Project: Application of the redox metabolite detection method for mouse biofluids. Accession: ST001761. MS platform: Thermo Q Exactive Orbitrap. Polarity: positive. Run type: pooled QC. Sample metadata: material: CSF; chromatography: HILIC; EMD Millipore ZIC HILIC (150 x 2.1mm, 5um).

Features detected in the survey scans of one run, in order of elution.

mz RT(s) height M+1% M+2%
186.168 5 8.5e4 - -
169.086 8 2.6e4 - -
75.102 10 1.0e5 - -
332.005 10 2.7e4 - -
629.553 10 2.7e4 - -
612.182 13 2.7e4 - -
934.873 13 2.7e4 - -
193.122 14 3.2e4 - -
428.336 14 3.1e4 - -
186.952 14 2.6e4 - -
91.054 14 2.4e4 - -
127.112 14 2.3e4 - -
738.659 16 2.6e4 - -
118.086 17 3.1e4 - -
157.122 19 2.4e4 - -
860.768 20 3.0e4 - -
238.200 20 2.7e4 - -
111.117 20 2.6e4 - -
198.112 20 2.0e4 - -
211.169 22 3.1e4 - -
131.085 22 2.9e4 - -
225.196 22 2.6e4 - -
285.200 24 3.4e4 - -
118.068 24 3.2e4 - -
168.123 24 3.1e4 - -
389.396 24 2.7e4 - -
226.097 24 2.7e4 - -
898.781 24 2.5e4 - -
487.392 24 2.3e4 - -
239.231 24 2.2e4 - -
853.801 25 3.6e4 - -
197.154 27 3.1e4 - -
510.436 27 2.8e4 - -
228.268 27 2.5e4 - -
872.768 27 2.5e4 - -
880.826 28 4.0e4 - -
926.812 28 3.5e4 - -
657.584 28 3.3e4 - -
115.075 30 3.0e4 - -
783.724 33 2.9e4 - -
658.509 34 2.4e4 - -
212.164 34 2.3e4 - -
109.101 36 2.4e4 - -
285.200 36 2.4e4 - -
752.513 37 3.0e4 - -
769.708 37 2.8e4 - -
710.627 37 2.8e4 - -
355.284 37 2.7e4 - -
198.001 37 2.3e4 - -
74.113 39 1.1e5 - -
445.120 39 2.7e4 - -
893.833 39 2.3e4 - -
111.055 42 3.3e4 - -
958.875 42 2.7e4 - -
182.009 42 2.7e4 - -
445.332 42 2.5e4 - -
240.142 42 2.4e4 - -
229.086 42 2.4e4 - -
123.080 42 2.3e4 - -
217.107 43 2.9e4 - -
370.147 43 2.3e4 - -
713.647 43 2.3e4 - -
189.149 43 2.2e4 - -
74.114 45 7.7e4 - -
183.101 45 2.9e4 - -
111.117 45 2.8e4 - -
205.137 45 2.3e4 - -
306.300 46 3.3e4 - -
180.159 46 2.7e4 - -
138.091 46 2.5e4 - -
304.899 46 2.2e4 - -
121.101 46 1.9e4 - -
333.299 48 3.0e4 - -
293.195 48 2.2e4 - -
337.296 49 4.2e4 - -
428.336 49 2.8e4 - -
305.171 49 2.6e4 - -
793.708 49 2.2e4 - -
172.141 51 2.2e4 - -
908.858 51 2.1e4 - -
114.111 52 2.9e4 - -
471.105 52 2.2e4 - -
223.063 52 2.2e4 - -
626.533 54 2.3e4 - -
783.724 54 2.2e4 - -
131.118 55 2.0e4 - -
175.112 55 1.8e4 - -
197.154 57 2.8e4 - -
392.373 57 2.3e4 - -
358.201 58 3.5e4 - -
229.086 58 2.8e4 - -
195.138 58 2.5e4 - -
304.204 58 2.1e4 - -
362.369 58 2.0e4 - -
138.055 60 2.6e4 - -
88.112 60 2.4e4 - -
137.096 60 2.1e4 - -
185.154 60 2.1e4 - -
279.180 60 2.0e4 - -
322.910 61 3.2e4 - -
752.513 61 2.9e4 - -
934.872 61 2.6e4 - -
294.263 61 2.4e4 - -
332.999 61 2.4e4 - -
272.258 61 2.2e4 - -
251.046 63 3.8e4 - -
211.200 63 3.5e4 - -
710.627 63 3.1e4 - -
235.180 63 3.0e4 - -
392.167 63 2.8e4 - -
122.060 63 2.5e4 - -
221.074 63 2.4e4 - -
550.216 63 2.2e4 - -
88.021 63 2.1e4 - -
445.119 63 2.0e4 - -
308.279 64 3.0e4 - -
158.190 64 2.7e4 - -
535.264 66 2.2e4 - -
74.080 67 7.2e4 - -
140.118 67 3.8e4 - -
111.055 67 2.5e4 - -
517.388 67 2.2e4 - -
247.226 67 2.2e4 - -
74.114 69 8.2e4 - -
358.979 69 3.6e4 - -
206.067 69 3.4e4 - -
317.149 69 3.1e4 - -
139.075 69 2.8e4 - -
188.129 69 2.5e4 - -
304.899 69 2.0e4 - -
337.143 70 3.4e4 - -
121.040 72 2.9e4 - -
185.117 72 2.5e4 - -
160.120 73 3.2e4 - -
118.068 73 2.7e4 - -
124.039 73 2.7e4 - -
471.105 73 2.3e4 - -
332.005 73 2.1e4 - -
193.159 73 1.9e4 - -
958.876 76 2.2e4 - -
527.434 76 1.8e4 - -
173.119 78 3.4e4 - -
839.786 78 3.1e4 - -
115.075 78 3.0e4 - -
767.693 78 2.1e4 - -
185.184 78 2.0e4 - -
203.143 78 2.0e4 - -
183.138 78 1.9e4 - -
230.175 79 2.1e4 - -
464.143 81 3.0e4 - -
180.159 81 2.7e4 - -
238.099 81 2.6e4 - -
759.219 81 2.6e4 - -
686.199 81 2.5e4 - -
162.149 81 2.0e4 - -
811.755 82 4.0e4 - -
322.909 82 3.2e4 - -
240.142 82 2.8e4 - -
892.829 82 2.6e4 - -
480.233 82 2.5e4 - -
658.509 82 2.5e4 - -
172.141 82 2.1e4 - -
164.136 82 2.1e4 - -
237.169 84 3.3e4 - -
600.467 84 2.9e4 - -
392.167 84 2.7e4 - -
196.126 84 2.2e4 - -
88.021 84 2.1e4 - -
156.149 84 2.1e4 - -
304.204 84 2.0e4 - -
274.910 85 3.0e4 - -
158.118 85 2.8e4 - -
74.060 85 2.8e4 - -
111.117 85 2.7e4 - -
215.164 85 2.6e4 - -
908.855 85 2.3e4 - -
91.054 85 2.1e4 - -
225.196 87 2.1e4 - -
369.351 88 2.3e4 - -
404.235 88 2.1e4 - -
616.477 90 3.7e4 - -
229.199 91 2.8e4 - -
141.051 91 2.7e4 - -
79.021 91 2.7e4 - -
210.181 91 2.5e4 - -
123.080 91 2.0e4 - -
187.180 91 1.7e4 - -
417.376 93 2.5e4 - -
121.101 93 1.9e4 - -
872.767 94 3.0e4 - -
708.512 94 2.2e4 - -
380.241 96 4.1e4 - -
308.279 96 3.6e4 - -
175.112 96 2.5e4 - -
189.148 96 2.0e4 - -
247.227 96 1.8e4 - -
339.311 97 8.5e4 - -
74.114 97 4.8e4 - -
449.293 97 3.9e4 - -
436.304 97 3.5e4 - -
